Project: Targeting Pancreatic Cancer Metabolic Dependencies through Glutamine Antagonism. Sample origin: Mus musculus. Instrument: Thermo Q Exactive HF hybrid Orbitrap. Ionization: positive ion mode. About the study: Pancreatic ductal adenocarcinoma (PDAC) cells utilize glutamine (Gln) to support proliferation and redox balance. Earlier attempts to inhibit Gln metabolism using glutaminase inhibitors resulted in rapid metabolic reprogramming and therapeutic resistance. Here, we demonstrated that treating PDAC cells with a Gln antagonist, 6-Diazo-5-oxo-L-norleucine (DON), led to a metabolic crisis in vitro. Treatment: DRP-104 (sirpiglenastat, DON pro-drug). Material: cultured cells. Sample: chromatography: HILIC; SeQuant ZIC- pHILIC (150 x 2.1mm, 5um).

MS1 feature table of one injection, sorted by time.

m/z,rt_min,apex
121.0625,11.06,8.6e4
132.0582,11.08,2.1e5
102.0715,11.08,1.6e5
77.9872,11.08,1.0e5
686.0947,11.08,7.3e4
209.0510,11.08,6.2e4
120.0949,11.08,4.7e4
375.1156,11.08,4.5e4
348.0690,11.10,2.6e5
117.0758,11.10,2.0e5
160.1804,11.10,6.1e4
340.1523,11.10,6.1e4
169.0394,11.10,5.0e4
92.0596,11.10,4.1e4
121.8443,11.12,2.6e5
77.9687,11.12,2.3e5
93.0451,11.12,1.7e5
165.1257,11.12,1.2e5
212.1502,11.14,1.4e5
206.0479,11.14,9.6e4
146.1651,11.14,8.2e4
77.9921,11.14,6.7e4
233.0624,11.14,5.2e4
735.5692,11.14,4.6e4
111.0684,11.14,4.4e4
80.9484,11.14,3.4e4
247.0498,11.16,1.1e5
98.9844,11.16,8.8e4
768.1191,11.16,7.7e4
163.1327,11.16,5.8e4
70.0658,11.16,4.5e4
124.0392,11.16,4.1e4
91.0524,11.16,4.1e4
77.9981,11.16,4.0e4
113.0710,11.16,4.0e4
123.0554,11.18,2.0e5
117.0759,11.18,1.6e5
111.0554,11.18,6.0e4
383.1144,11.18,4.4e4
168.0687,11.20,1.6e5
230.0954,11.20,6.8e4
93.0591,11.20,4.2e4
198.1234,11.20,3.7e4
72.0814,11.22,1.1e5
88.0762,11.24,1.0e5
165.1271,11.24,5.8e4
244.0784,11.24,3.5e4
204.0976,11.24,3.3e4
252.0484,11.24,3.2e4
121.8456,11.29,1.0e5
385.0021,11.29,5.0e4
193.1333,11.29,4.5e4
810.5960,11.29,3.6e4
406.1303,11.31,1.6e5
467.1351,11.31,1.2e5
226.0791,11.31,8.4e4
307.0250,11.31,7.4e4
133.0604,11.31,6.5e4
157.0738,11.31,5.5e4
281.0291,11.31,5.2e4
295.0324,11.31,4.7e4
405.1980,11.31,4.4e4
391.0996,11.31,4.1e4
141.9990,11.31,3.3e4
330.1383,11.34,9.9e4
193.0947,11.34,6.6e4
782.5648,11.34,5.1e4
165.0505,11.34,4.3e4
170.1174,11.34,3.6e4
263.0731,11.34,3.4e4
302.0698,11.34,3.2e4
146.0924,11.36,2.6e5
122.0270,11.36,1.1e5
88.0761,11.36,1.0e5
546.1804,11.36,5.2e4
462.1554,11.36,4.7e4
198.0967,11.36,4.2e4
211.9846,11.36,3.3e4
351.0672,11.38,7.3e4
133.0739,11.38,4.0e4
121.8445,11.40,1.5e5
130.0761,11.40,1.4e5
189.1231,11.40,7.9e4
259.0916,11.40,6.3e4
295.1013,11.40,4.1e4
128.9536,11.40,4.1e4
783.5669,11.40,3.2e4
563.1416,11.40,3.2e4
212.8283,11.42,3.6e4
154.1002,11.42,3.5e4
123.0403,11.42,3.5e4
280.2624,11.42,3.4e4
151.0477,11.45,2.2e5
147.0431,11.45,1.8e5
121.8661,11.45,1.4e5
92.0169,11.45,8.0e4
624.3161,11.45,8.0e4
185.0323,11.45,7.1e4
374.0353,11.45,7.0e4
162.0217,11.45,5.1e4
313.1746,11.45,4.2e4
166.0863,11.45,3.2e4
130.0226,11.47,2.5e5
121.8422,11.47,1.9e5
121.8642,11.47,1.7e5
352.0535,11.47,1.6e5
77.9677,11.47,1.6e5
77.9792,11.47,1.1e5
637.1545,11.47,1.1e5
339.3439,11.47,1.0e5
191.0401,11.47,8.9e4
78.0020,11.47,7.9e4
225.0531,11.47,7.5e4
172.0796,11.47,7.1e4
121.8411,11.47,6.4e4
84.0308,11.47,5.6e4
131.1622,11.47,4.9e4
659.1371,11.47,4.6e4
229.1178,11.47,3.3e4
147.0444,11.49,2.6e5
121.8200,11.49,1.7e5
541.1585,11.49,1.7e5
77.9901,11.49,1.3e5
152.0316,11.49,1.1e5
615.1721,11.49,1.0e5
162.0218,11.49,9.5e4
520.1806,11.49,7.1e4
748.6127,11.49,6.9e4
147.4995,11.49,6.1e4
386.0667,11.49,5.1e4
146.6883,11.49,4.5e4
129.7273,11.49,4.5e4
147.4656,11.49,3.9e4
228.2315,11.49,3.5e4
173.1645,11.49,3.3e4
121.8218,11.51,1.8e5
358.1628,11.51,1.7e5
77.9921,11.51,1.6e5
77.9685,11.51,1.6e5
103.9557,11.51,1.0e5
77.9802,11.51,9.7e4
80.0501,11.51,9.0e4
129.6991,11.51,7.2e4
77.9569,11.51,7.1e4
146.6545,11.51,6.8e4
130.4017,11.51,6.1e4
121.7992,11.51,6.1e4
100.0219,11.51,5.0e4
88.1126,11.51,3.9e4
130.3736,11.51,3.8e4
131.0468,11.53,1.7e5
77.9913,11.53,1.6e5
361.1817,11.53,5.2e4
77.9453,11.53,3.5e4
217.1065,11.53,3.3e4
233.0586,11.55,1.5e5
212.0400,11.55,1.3e5
77.9687,11.55,1.2e5
309.0885,11.55,9.2e4
158.1533,11.55,7.7e4
477.0681,11.55,7.6e4
84.0591,11.55,6.8e4
84.0311,11.55,6.7e4
130.9663,11.55,6.3e4
121.8593,11.55,3.9e4
296.1150,11.55,3.9e4
794.6235,11.55,3.2e4
121.8663,11.58,1.7e5
77.9910,11.58,1.6e5
129.9958,11.58,9.3e4
76.0221,11.58,6.7e4
142.0319,11.58,6.6e4
112.0394,11.58,6.2e4
291.0634,11.58,5.2e4
128.0707,11.58,5.0e4
213.0152,11.58,4.8e4
106.0865,11.58,4.7e4
245.0582,11.58,4.6e4
121.9662,11.58,3.9e4
145.9792,11.58,3.5e4
190.0707,11.58,3.3e4
121.8443,11.60,1.7e5
117.0659,11.60,1.1e5
391.1805,11.60,4.7e4
233.0761,11.60,4.4e4
811.6653,11.60,3.2e4
126.0476,11.60,3.1e4
78.0028,11.62,7.0e4
683.1332,11.62,3.8e4
580.1004,11.62,3.8e4
127.0211,11.62,3.6e4
160.1808,11.65,4.3e4
251.0362,11.67,6.7e4
398.0312,11.67,5.4e4
108.0115,11.67,5.0e4
139.0499,11.67,4.7e4
167.0481,11.67,4.2e4
523.0458,11.67,3.6e4
244.1647,11.67,3.4e4
88.0761,11.69,9.1e4
